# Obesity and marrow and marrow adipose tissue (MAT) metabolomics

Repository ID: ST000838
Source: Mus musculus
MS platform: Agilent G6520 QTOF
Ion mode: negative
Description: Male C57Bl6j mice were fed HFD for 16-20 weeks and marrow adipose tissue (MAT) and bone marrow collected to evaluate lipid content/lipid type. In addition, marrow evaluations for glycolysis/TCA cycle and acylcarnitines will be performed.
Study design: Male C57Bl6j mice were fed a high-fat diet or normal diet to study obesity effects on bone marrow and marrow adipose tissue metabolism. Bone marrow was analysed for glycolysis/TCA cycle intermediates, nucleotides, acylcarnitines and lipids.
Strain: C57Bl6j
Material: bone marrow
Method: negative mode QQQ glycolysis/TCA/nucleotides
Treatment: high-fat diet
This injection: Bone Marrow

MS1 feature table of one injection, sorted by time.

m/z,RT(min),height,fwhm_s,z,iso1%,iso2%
306.773,13.50,1.5e3,25,-,-,-
326.842,13.50,1.5e3,11,-,-,-
476.723,13.50,1.4e3,16,-,-,-
358.849,13.50,1.3e3,31,-,-,-
416.820,13.50,1.2e3,7,-,-,-
222.886,13.52,2.4e3,54,-,-,-
548.658,13.52,1.7e3,44,-,-,-
270.841,13.52,1.6e3,36,-,-,-
532.694,13.52,1.4e3,26,-,-,-
550.657,13.52,1.3e3,81,-,-,-
546.663,13.52,1.2e3,35,-,-,-
276.854,13.54,3.7e3,85,-,-,-
154.917,13.54,2.6e3,27,-,-,-
232.839,13.55,1.6e3,115,-,-,-
418.762,13.55,1.5e3,18,-,-,-
292.828,13.57,2.6e3,27,-,-,-
408.751,13.59,1.8e3,56,-,-,-
484.678,13.59,1.3e3,56,-,-,-
384.726,13.59,1.2e3,13,-,-,-
564.633,13.60,1.3e3,28,-,-,-
352.783,13.62,3.6e3,105,-,-,-
196.908,13.62,1.2e3,12,-,-,-
296.820,13.65,3.3e3,70,-,-,-
370.756,13.65,2.3e3,12,-,-,-
434.755,13.65,1.5e3,9,-,-,-
318.863,13.70,3.5e3,96,-,-,-
428.714,13.70,1.8e3,61,-,-,-
506.680,13.70,1.4e3,7,-,-,-
212.874,13.72,1.9e3,84,-,-,-
548.664,13.72,1.8e3,61,-,-,-
484.687,13.72,1.2e3,14,-,-,-
278.925,13.74,1.4e3,48,-,-,-
538.703,13.74,1.3e3,32,-,-,-
530.703,13.74,1.2e3,14,-,-,-
392.793,13.75,2.2e3,33,-,-,-
358.848,13.75,1.6e3,14,-,-,-
326.845,13.75,1.5e3,15,-,-,-
418.765,13.77,1.6e3,19,-,-,-
564.631,13.77,1.5e3,32,-,-,-
612.642,13.77,1.4e3,58,-,-,-
368.757,13.79,3.4e3,53,-,-,-
432.736,13.79,2.5e3,15,-,-,-
376.817,13.79,1.7e3,24,-,-,-
384.730,13.79,1.4e3,10,-,-,-
370.752,13.80,2.3e3,7,-,-,-
112.896,13.80,2.0e3,86,-,-,-
408.759,13.82,1.9e3,41,-,-,-
270.845,13.82,1.4e3,9,-,-,-
570.661,13.82,1.3e3,20,-,-,-
426.717,13.84,2.2e3,104,-,-,-
392.796,13.84,2.2e3,50,-,-,-
450.745,13.84,1.3e3,18,-,-,-
306.772,13.85,1.4e3,52,-,-,-
114.981,13.87,3.0e3,93,-,-,-
276.991,13.87,2.6e3,14,-,-,-
488.700,13.87,1.7e3,23,-,-,-
272.837,13.87,1.2e3,17,-,-,-
239.035,13.88,4.3e3,14,-,-,-
230.842,13.88,2.6e3,113,-,-,-
490.699,13.88,2.5e3,79,-,-,-
394.787,13.88,1.4e3,24,-,-,-
292.828,13.90,3.2e3,70,-,-,-
154.919,13.90,3.0e3,51,-,-,-
304.777,13.90,2.0e3,91,-,-,-
472.729,13.90,1.8e3,58,-,-,-
326.837,13.90,1.6e3,23,-,-,-
554.682,13.90,1.6e3,47,-,-,-
492.695,13.90,1.5e3,43,-,-,-
606.626,13.90,1.2e3,13,-,-,-
416.762,13.92,2.4e3,37,-,-,-
554.676,13.92,1.6e3,23,-,-,-
124.008,13.92,1.4e3,68,-,-,-
456.764,13.92,1.3e3,12,-,-,-
286.808,13.93,1.8e3,103,-,-,-
384.728,13.93,1.7e3,27,-,-,-
456.769,13.95,1.4e3,35,-,-,-
398.792,13.97,1.4e3,70,-,-,-
368.757,13.98,3.3e3,35,-,-,-
334.828,13.98,2.9e3,39,-,-,-
358.801,14.00,2.9e3,75,-,-,-
374.827,14.00,1.7e3,56,-,-,-
444.692,14.00,1.3e3,6,-,-,-
394.793,14.02,1.3e3,14,-,-,-
270.849,14.03,1.7e3,30,-,-,-
328.821,14.03,1.5e3,51,-,-,-
252.893,14.05,2.2e3,64,-,-,-
414.767,14.05,1.5e3,55,-,-,-
328.824,14.05,1.5e3,9,-,-,-
350.787,14.07,3.0e3,85,-,-,-
444.683,14.07,1.3e3,5,-,-,-
303.236,14.08,1.7e3,11,-,-,-
60.994,14.08,1.5e3,66,-,-,-
530.709,14.08,1.2e3,34,-,-,-
374.774,14.12,2.2e3,64,-,-,-
238.861,14.13,3.2e3,73,-,-,-
424.719,14.13,1.9e3,74,-,-,-
254.885,14.13,1.8e3,70,-,-,-
442.690,14.13,1.7e3,75,-,-,-
418.756,14.13,1.4e3,11,-,-,-
310.795,14.15,3.8e3,76,-,-,-
386.727,14.15,1.5e3,62,-,-,-
492.695,14.15,1.5e3,20,-,-,-
370.755,14.17,2.2e3,41,-,-,-
506.673,14.17,1.7e3,57,-,-,-
628.614,14.17,1.3e3,28,-,-,-
484.682,14.18,1.3e3,32,-,-,-
334.833,14.22,2.7e3,20,-,-,-
530.700,14.22,1.5e3,22,-,-,-
394.790,14.22,1.4e3,29,-,-,-
366.761,14.23,1.9e3,74,-,-,-
228.849,14.23,1.8e3,79,-,-,-
488.701,14.23,1.8e3,34,-,-,-
506.670,14.23,1.6e3,17,-,-,-
444.689,14.23,1.5e3,21,-,-,-
570.659,14.23,1.3e3,26,-,-,-
358.804,14.25,2.7e3,19,-,-,-
310.847,14.25,2.1e3,77,-,-,-
312.793,14.28,2.5e3,77,-,-,-
374.823,14.28,1.4e3,16,-,-,-
450.750,14.28,1.4e3,15,-,-,-
472.732,14.30,1.7e3,34,-,-,-
258.040,14.32,2.6e3,9,-,-,-
408.763,14.32,1.7e3,15,-,-,-
302.781,14.32,1.4e3,69,-,-,-
467.016,14.37,3.1e3,11,-,-,-
502.992,14.37,1.2e3,12,-,-,-
376.816,14.40,1.2e3,6,-,-,-
384.735,14.43,1.3e3,8,-,-,-
154.924,14.47,2.7e3,11,-,-,-
196.918,14.48,2.2e3,16,-,-,-
294.889,14.48,1.3e3,7,-,-,-
587.126,14.50,3.1e3,13,-,-,-
135.034,14.50,1.3e3,55,-,-,-
196.921,14.51,2.8e3,14,-,-,-
220.034,14.53,2.9e3,20,-,-,-
435.974,14.53,1.3e3,13,-,-,-
96.970,14.55,3.9e3,21,-,-,-
220.960,14.55,3.2e3,15,-,-,-
244.065,14.55,2.1e3,24,-,-,-
204.989,14.55,2.0e3,20,-,-,-
132.945,14.56,4.1e3,110,-,-,-
180.948,14.56,1.6e3,13,-,-,-
134.942,14.56,1.6e3,111,-,-,-
378.014,14.56,1.4e3,14,-,-,-
198.916,14.56,1.3e3,8,-,-,-
182.059,14.58,6.0e3,22,-,-,-
78.959,14.58,3.6e3,21,-,-,-
460.014,14.58,1.4e3,20,-,-,-
461.272,14.61,2.7e3,52,-,-,-
529.294,14.61,1.8e3,57,-,-,-
475.986,14.61,1.3e3,13,-,-,-
566.061,14.61,1.2e3,14,-,-,-
549.083,14.63,3.2e3,23,1,24,-
585.059,14.63,2.1e3,24,-,-,-
638.989,14.63,1.6e3,28,-,-,-
625.013,14.63,1.4e3,17,-,-,-
488.280,14.63,1.2e3,11,-,-,-
710.167,14.63,1.2e3,15,-,-,-
503.279,14.65,3.5e3,46,1,37,43
601.034,14.65,3.4e3,23,-,-,-
517.282,14.65,1.6e3,52,1,39,63
425.965,14.65,1.5e3,46,-,-,-
531.289,14.65,1.4e3,25,-,-,-
676.956,14.65,1.3e3,27,-,-,-
662.968,14.65,1.3e3,7,-,-,-
517.880,14.65,1.2e3,33,-,-,-
623.016,14.66,1.7e3,22,-,-,-
515.283,14.66,1.4e3,12,-,-,-
587.046,14.68,2.4e3,22,-,-,-
479.919,14.68,1.9e3,19,-,-,-
660.980,14.68,1.7e3,27,-,-,-
455.923,14.70,4.6e3,38,-,-,-
565.057,14.70,4.4e3,23,-,-,-
439.949,14.70,4.2e3,43,-,-,-
603.022,14.70,3.5e3,22,-,-,-
511.128,14.70,2.2e3,22,1,25,-
330.060,14.70,2.2e3,10,-,-,-
254.075,14.70,1.6e3,10,-,-,-
640.984,14.70,1.4e3,20,-,-,-
527.101,14.71,5.6e3,23,1,26,19
388.006,14.71,2.0e3,39,-,-,-
910.097,14.71,1.5e3,16,-,-,-
145.061,14.71,1.5e3,126,-,-,-
501.268,14.71,1.4e3,52,-,-,-
658.994,14.71,1.2e3,16,-,-,-
350.042,14.73,2.0e3,34,-,-,-
551.850,14.73,1.4e3,51,-,-,-
330.060,14.75,2.6e3,24,-,-,-
421.955,14.75,2.5e3,36,-,-,-
652.122,14.78,5.9e3,22,-,-,-
653.118,14.78,5.0e3,21,1,25,8
675.100,14.78,2.3e3,23,1,33,-
800.963,14.78,1.9e3,28,1,40,-
657.128,14.78,1.6e3,25,-,-,-
894.124,14.78,1.3e3,19,-,-,-
727.032,14.80,6.0e3,26,1,33,41
711.057,14.80,6.0e3,28,-,-,-
254.078,14.80,1.5e3,33,-,-,-
666.077,14.80,1.4e3,14,-,-,-
872.141,14.80,1.4e3,22,-,-,-
